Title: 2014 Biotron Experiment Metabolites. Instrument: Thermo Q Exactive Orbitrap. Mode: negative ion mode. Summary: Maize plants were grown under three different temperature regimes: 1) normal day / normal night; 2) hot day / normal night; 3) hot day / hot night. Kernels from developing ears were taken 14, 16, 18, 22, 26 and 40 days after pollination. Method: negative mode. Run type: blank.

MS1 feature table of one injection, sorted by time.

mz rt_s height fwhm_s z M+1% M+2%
112.9545 414 3.1e4 5 - - -
122.0247 414 2.6e4 88 - - -
112.9601 415 1.6e4 5 - - -
247.9230 415 1.7e4 6 - - -
116.0351 415 2.6e4 68 - - -
111.0086 415 2.3e4 1 - - -
582.8802 415 1.5e4 7 - - -
198.8941 416 4.5e4 31 - - -
78.9585 416 3.4e4 13 - - -
184.9911 416 1.7e4 27 - - -
230.0668 416 1.5e4 7 - - -
147.9420 417 1.8e4 30 - - -
179.0560 417 1.5e4 5 - - -
112.9822 417 7.6e4 59 - - -
219.0510 419 1.7e4 14 - - -
114.0025 420 1.7e4 8 - - -
91.0259 420 3.4e4 13 - - -
113.0241 421 3.9e4 150 - - -
112.9599 421 1.6e4 7 - - -
224.9123 422 1.6e4 1 - - -
113.0106 422 1.5e4 1 - - -
91.0215 422 1.5e4 6 - - -
156.9253 422 2.6e4 107 - - -
159.0660 422 1.6e4 6 - - -
298.9427 422 1.5e4 19 - - -
111.0086 423 2.5e4 9 - - -
75.0081 424 7.9e4 4 - - -
112.9724 424 5.2e4 18 - - -
90.9938 425 5.1e4 20 - - -
94.9946 425 1.7e4 30 - - -
203.0925 425 1.5e4 8 - - -
91.0125 425 4.8e4 8 - - -
78.9584 425 3.2e4 3 - - -
131.0348 426 2.9e4 69 - - -
96.9597 427 1.9e5 3 - - -
146.9610 427 1.4e5 3 - - -
139.0035 427 1.8e4 9 - - -
153.9819 427 1.5e4 4 - - -
174.9339 428 3.7e4 42 - - -
96.9597 429 1.9e5 1 - - -
